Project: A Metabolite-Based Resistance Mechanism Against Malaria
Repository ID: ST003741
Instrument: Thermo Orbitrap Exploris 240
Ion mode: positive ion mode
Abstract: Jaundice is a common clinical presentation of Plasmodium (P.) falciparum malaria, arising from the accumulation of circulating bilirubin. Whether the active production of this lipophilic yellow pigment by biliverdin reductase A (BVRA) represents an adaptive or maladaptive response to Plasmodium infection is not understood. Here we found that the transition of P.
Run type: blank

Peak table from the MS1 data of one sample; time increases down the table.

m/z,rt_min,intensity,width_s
857.7692,16.13,3.6e4,14
96.0441,16.13,3.4e4,477
162.9807,16.13,1.3e4,7
237.1692,16.13,1.2e4,6
890.5874,16.15,6.8e4,9
843.9446,16.15,2.8e4,11
843.0521,16.15,2.1e4,10
801.5230,16.15,1.8e4,6
111.5189,16.15,1.8e4,29
757.2012,16.16,3.9e4,7
757.4010,16.16,2.3e4,6
126.0547,16.16,2.1e4,240
797.0002,16.18,6.2e4,7
893.9953,16.18,2.7e4,7
797.8949,16.18,1.2e4,9
323.8847,16.19,2.2e4,118
843.8890,16.19,2.1e4,5
152.0703,16.19,1.3e4,12
843.6095,16.21,3.0e4,15
843.7764,16.21,2.9e4,5
124.0867,16.21,2.9e4,389
893.2335,16.21,2.3e4,16
293.8847,16.21,2.1e4,96
847.6613,16.21,1.9e4,17
138.0911,16.21,1.4e4,7
267.1716,16.21,1.4e4,7
896.1680,16.21,1.2e4,6
841.4450,16.22,8.3e4,7
841.0546,16.22,5.6e4,10
844.3848,16.22,3.9e4,18
85.0758,16.22,1.3e4,8
801.3667,16.22,1.3e4,4
759.5005,16.24,2.2e4,17
799.0507,16.24,1.9e4,9
307.8922,16.24,1.7e4,7
378.3571,16.24,1.5e4,28
114.1275,16.24,1.4e4,6
254.1594,16.24,1.3e4,9
842.1085,16.25,1.5e4,6
759.1484,16.25,1.5e4,14
97.0394,16.25,1.2e4,25
890.5283,16.27,3.5e4,22
800.4188,16.27,1.9e4,8
79.0210,16.27,1.5e4,22
102.0911,16.27,1.4e4,9
843.6651,16.28,3.3e4,13
759.3510,16.28,3.3e4,17
319.2837,16.28,1.7e4,12
799.1059,16.28,1.4e4,4
149.9525,16.28,1.3e4,7
797.2116,16.30,7.5e4,6
841.5564,16.30,5.7e4,8
759.5514,16.30,3.2e4,13
145.9540,16.30,2.9e4,164
889.7023,16.30,1.9e4,12
442.3368,16.30,1.4e4,19
400.3049,16.30,1.4e4,19
796.8953,16.31,6.2e4,5
799.2108,16.31,3.6e4,9
891.0588,16.31,2.6e4,10
892.9990,16.31,1.9e4,6
95.0601,16.31,1.4e4,7
301.2045,16.31,1.4e4,11
844.4949,16.33,4.5e4,7
797.3169,16.33,3.8e4,30
891.1178,16.33,3.3e4,6
841.8887,16.33,2.1e4,11
452.3210,16.33,1.5e4,30
242.2839,16.33,1.3e4,20
106.0860,16.33,1.3e4,10
890.9992,16.34,6.5e4,9
797.0002,16.34,5.4e4,11
857.6684,16.34,5.0e4,8
759.4012,16.34,2.3e4,9
798.6312,16.34,1.3e4,7
797.1056,16.36,7.5e4,36
797.3703,16.36,4.1e4,13
857.4675,16.38,6.6e4,5
857.2678,16.38,6.1e4,10
796.8416,16.38,3.8e4,11
800.2076,16.38,3.2e4,8
844.5523,16.38,3.0e4,9
757.5513,16.38,2.7e4,11
797.4221,16.38,1.9e4,10
779.5175,16.39,5.9e4,27
757.3010,16.39,3.8e4,12
802.2040,16.39,3.8e4,5
799.9436,16.39,2.1e4,7
233.1856,16.39,1.6e4,32
72.0443,16.39,1.5e4,8
173.1281,16.39,1.3e4,10
841.1665,16.41,8.4e4,15
890.7051,16.41,6.9e4,14
890.8231,16.41,6.3e4,22
757.2507,16.41,4.8e4,10
779.3346,16.41,3.0e4,16
799.2635,16.41,2.6e4,5
799.9959,16.41,2.0e4,8
890.9418,16.42,6.4e4,7
757.4005,16.42,3.9e4,15
843.8877,16.42,2.9e4,17
799.4216,16.42,2.8e4,5
800.0484,16.42,2.1e4,13
332.3258,16.42,2.0e4,12
387.8351,16.42,1.6e4,19
847.4932,16.42,1.6e4,8
237.9544,16.42,1.5e4,23
323.8660,16.42,1.1e4,11
890.6458,16.44,6.3e4,6
846.7735,16.44,3.5e4,13
779.8818,16.44,2.5e4,14
62.0599,16.44,1.4e4,8
241.1835,16.44,1.3e4,12
202.1798,16.44,1.3e4,14
89.0788,16.44,1.1e4,6
844.3281,16.45,2.8e4,12
840.9997,16.45,2.3e4,18
155.1064,16.45,1.4e4,27
352.2324,16.45,1.3e4,25
849.9392,16.45,1.3e4,7
145.9599,16.45,1.2e4,9
206.0663,16.45,1.2e4,8
800.1032,16.47,4.0e4,6
757.5009,16.47,3.5e4,15
802.2605,16.47,2.7e4,9
844.7194,16.47,2.1e4,6
800.1528,16.47,2.0e4,13
238.9069,16.47,1.8e4,21
616.1753,16.47,1.4e4,6
841.5004,16.48,7.4e4,8
796.9470,16.48,4.9e4,6
797.4728,16.48,2.4e4,7
757.6009,16.48,1.8e4,17
327.0075,16.48,1.3e4,6
257.1784,16.48,1.2e4,22
237.1692,16.48,1.0e4,5
843.8324,16.50,3.0e4,10
840.4967,16.50,2.9e4,8
199.9986,16.50,2.2e4,167
388.3163,16.50,1.4e4,13
306.3060,16.50,1.4e4,28
158.1172,16.50,1.1e4,4
842.8873,16.51,2.3e4,12
801.4708,16.51,1.9e4,7
893.1775,16.51,1.8e4,16
111.5189,16.51,1.4e4,7
301.2045,16.51,1.3e4,7
199.9877,16.51,1.3e4,11
112.0503,16.51,1.2e4,9
890.5279,16.53,3.7e4,9
182.9807,16.53,1.7e4,67
106.0860,16.53,1.2e4,11
799.5276,16.54,2.9e4,10
799.2113,16.54,2.1e4,6
759.2206,16.54,2.1e4,11
254.1594,16.54,1.6e4,17
319.2836,16.54,1.2e4,11
161.9693,16.56,3.6e4,182
844.5499,16.56,2.2e4,16
756.9987,16.56,2.1e4,5
757.3510,16.56,2.1e4,9
520.3317,16.56,1.7e4,42
250.1773,16.56,1.3e4,12
183.0197,16.56,1.2e4,8
663.4523,16.56,1.1e4,11
857.3678,16.58,5.7e4,18
891.0001,16.58,3.6e4,18
72.0443,16.58,1.4e4,9
890.7640,16.59,7.9e4,30
757.4508,16.59,2.7e4,7
799.4213,16.59,2.4e4,7
892.0520,16.59,1.9e4,8
757.6501,16.59,1.7e4,7
85.0758,16.59,1.6e4,40
173.1281,16.59,1.3e4,10
844.7182,16.61,3.5e4,12
540.4459,16.61,1.5e4,36
796.8412,16.62,2.9e4,16
800.2599,16.62,2.4e4,11
757.1012,16.62,2.3e4,10
185.9776,16.62,1.5e4,19
326.3775,16.62,1.2e4,11
89.0788,16.62,1.1e4,7
891.0586,16.64,2.7e4,9
799.2103,16.64,2.2e4,6
163.9647,16.64,1.6e4,54
307.8917,16.64,1.2e4,5
226.1797,16.64,1.2e4,9
857.5681,16.65,6.0e4,12
841.6113,16.65,5.3e4,12
182.0219,16.65,1.3e4,12
173.1169,16.67,1.7e4,11
844.4404,16.68,3.1e4,18
893.2925,16.68,2.3e4,8
800.3123,16.68,1.9e4,7
681.4824,16.68,1.2e4,11
803.5172,16.70,1.5e4,7
400.3050,16.70,1.3e4,19
843.7222,16.71,3.6e4,15
843.4988,16.71,3.5e4,16
299.9631,16.73,5.2e4,27
799.4215,16.73,3.6e4,4
797.3170,16.73,3.3e4,6
152.0382,16.73,2.4e4,28
326.9240,16.73,2.2e4,29
759.3007,16.73,2.0e4,16
128.1431,16.73,1.5e4,15
97.0394,16.73,1.1e4,9
110.0084,16.75,4.0e4,21
843.6655,16.75,3.7e4,5
843.5545,16.75,2.4e4,11
155.0299,16.75,2.2e4,39
799.1588,16.75,2.1e4,11
891.1168,16.75,1.7e4,6
779.6999,16.76,5.8e4,6
848.1634,16.76,2.3e4,9
759.3504,16.76,2.3e4,7
298.9653,16.76,1.7e4,28
265.0151,16.76,1.7e4,10
116.1261,16.76,1.6e4,7
799.2635,16.78,3.6e4,10
757.1502,16.78,3.0e4,9
721.2875,16.78,2.3e4,9
893.1148,16.78,1.8e4,8
893.1760,16.78,1.7e4,6
100.9667,16.78,1.7e4,21
289.9344,16.78,1.3e4,15
169.0455,16.79,6.3e4,28
244.1539,16.79,1.7e4,7
352.2322,16.79,1.4e4,10
237.1692,16.79,1.2e4,10
891.0578,16.81,2.6e4,6
128.0190,16.81,2.0e4,22
302.1956,16.81,1.6e4,16
113.0707,16.82,2.1e4,205
102.0911,16.82,1.9e4,7
242.2838,16.82,1.5e4,18
152.0703,16.82,1.4e4,33
564.3576,16.82,1.3e4,6
758.9980,16.82,1.3e4,8
799.4746,16.84,2.9e4,16
843.2741,16.84,1.7e4,6
183.1488,16.84,1.5e4,44
183.0197,16.84,1.2e4,7
799.5268,16.85,2.6e4,5
779.6087,16.87,5.4e4,10
799.2070,16.87,2.8e4,8
798.2106,16.87,2.0e4,17
850.3304,16.87,2.0e4,8
97.0394,16.87,1.3e4,10
226.1798,16.87,1.2e4,11
842.5545,16.88,2.0e4,7
890.8815,16.90,5.1e4,6
759.2508,16.90,2.0e4,10
893.4107,16.90,1.9e4,6
198.1484,16.90,1.3e4,13
239.9662,16.91,1.8e4,17
799.6823,16.91,1.6e4,8
442.3366,16.91,1.4e4,9
779.8813,16.93,2.9e4,20
843.8326,16.93,2.4e4,6
759.2205,16.93,1.6e4,22
757.5007,16.95,2.4e4,8
616.1756,16.95,1.7e4,10
890.7641,16.96,5.9e4,30
206.0664,16.96,1.5e4,6
222.1120,16.96,1.4e4,6
797.2634,16.98,6.2e4,5
857.7691,16.98,2.5e4,31
894.1121,16.98,2.5e4,17
759.9474,16.98,2.1e4,7
714.5579,16.98,2.0e4,10
800.2064,16.98,1.9e4,14
847.6015,16.98,1.6e4,8
220.9340,16.98,1.4e4,16
757.2013,16.99,4.1e4,8
98.0598,16.99,2.0e4,85
327.0075,16.99,1.2e4,7
797.3162,17.01,3.7e4,8
799.4733,17.01,2.4e4,6
152.0703,17.01,1.5e4,11
173.1281,17.01,1.5e4,14
257.1784,17.01,1.3e4,17
796.9994,17.02,5.3e4,11
890.5869,17.02,5.3e4,6
799.1578,17.02,4.3e4,4
757.5507,17.02,4.0e4,8
843.6091,17.02,3.7e4,7
799.1045,17.02,2.2e4,17
101.1152,17.02,1.4e4,7
109.0758,17.02,1.4e4,24
384.3102,17.02,1.3e4,10
72.0442,17.02,1.2e4,6
841.0546,17.04,4.5e4,5
759.3512,17.04,3.0e4,10
757.0501,17.04,2.3e4,11
796.2092,17.04,1.9e4,7
177.9513,17.04,1.4e4,12
173.1168,17.04,1.3e4,8
169.0968,17.04,1.3e4,13
797.1585,17.05,6.5e4,8
757.2508,17.05,6.2e4,6
757.4011,17.05,4.6e4,4
799.3169,17.05,4.3e4,17
779.5167,17.05,4.1e4,22
168.1227,17.05,4.0e4,455
891.0560,17.05,2.5e4,10
797.3684,17.05,2.4e4,13
797.2111,17.07,4.7e4,18
890.5277,17.07,4.1e4,20
857.1665,17.07,3.3e4,15
848.2730,17.07,1.7e4,7
400.3050,17.07,1.6e4,28
302.1956,17.07,1.5e4,6
79.0210,17.07,1.4e4,7
857.5684,17.08,4.8e4,11
194.9747,17.08,3.8e4,75
799.5804,17.08,1.9e4,8
845.2199,17.08,1.1e4,7
181.9879,17.10,2.5e4,310
843.8309,17.10,2.4e4,8
163.1326,17.10,2.0e4,234
152.9468,17.10,1.6e4,36
238.9069,17.10,1.4e4,24
796.9478,17.12,6.2e4,6
844.5517,17.12,2.9e4,13
841.6664,17.12,2.8e4,12
844.8864,17.12,1.9e4,6
326.3775,17.12,1.4e4,8
797.1052,17.13,6.4e4,17
757.3003,17.13,5.2e4,6
844.3838,17.13,3.8e4,16
844.7167,17.13,1.9e4,15
139.0498,17.13,1.6e4,64
106.0860,17.13,1.2e4,6
797.0526,17.15,6.7e4,10
890.9411,17.15,6.0e4,6
893.2340,17.15,2.6e4,15
151.9494,17.15,1.6e4,54
84.9594,17.15,1.5e4,25
442.3366,17.15,1.3e4,7
890.8228,17.16,6.3e4,16
894.1714,17.16,2.6e4,16
845.6645,17.16,1.9e4,8
299.1823,17.16,1.6e4,44
182.9848,17.18,3.0e4,165
841.7226,17.18,2.9e4,9
149.9525,17.18,2.9e4,53
195.9931,17.18,2.1e4,131
757.0500,17.18,1.8e4,7
158.1172,17.18,1.4e4,14
121.0871,17.18,1.3e4,78
841.2778,17.19,7.9e4,10
796.8950,17.19,3.4e4,8
799.9976,17.19,2.3e4,7
844.6614,17.19,2.1e4,9
97.0394,17.19,1.7e4,11
185.9775,17.19,1.4e4,28
102.0911,17.19,1.4e4,60
797.2642,17.21,3.9e4,7
757.5009,17.21,3.7e4,6
779.7902,17.21,2.8e4,22
759.4014,17.21,1.9e4,7
843.0550,17.21,1.0e4,7
857.7685,17.22,2.9e4,4
891.1756,17.22,2.7e4,9
192.9758,17.24,5.4e4,53
757.4515,17.24,4.0e4,6
177.1383,17.24,1.6e4,23
109.0758,17.24,1.4e4,21
841.5558,17.26,4.6e4,11
844.3284,17.26,3.0e4,6
843.9430,17.26,2.7e4,16
844.4959,17.26,2.7e4,5
779.3354,17.26,1.7e4,6
848.9391,17.26,1.2e4,8
332.8795,17.26,1.2e4,6
841.1669,17.27,4.9e4,6
757.2509,17.27,3.0e4,6
326.9240,17.27,1.4e4,16
202.1798,17.27,1.3e4,61
144.0652,17.27,1.0e4,11
841.1106,17.29,4.9e4,7
797.3160,17.29,4.5e4,6
797.2112,17.29,4.4e4,6
779.4255,17.29,3.3e4,11
893.9355,17.29,2.7e4,8
841.0548,17.29,2.2e4,9
169.1332,17.29,1.4e4,43
351.8434,17.29,1.3e4,6
798.9971,17.29,1.3e4,8
890.8814,17.30,4.2e4,14
843.7782,17.30,2.7e4,11
842.1627,17.32,1.6e4,6
62.0599,17.32,1.2e4,36
101.1152,17.32,1.2e4,7
844.6061,17.33,3.2e4,7
857.1668,17.33,2.7e4,6
759.4511,17.33,2.5e4,8
797.4220,17.33,1.9e4,10
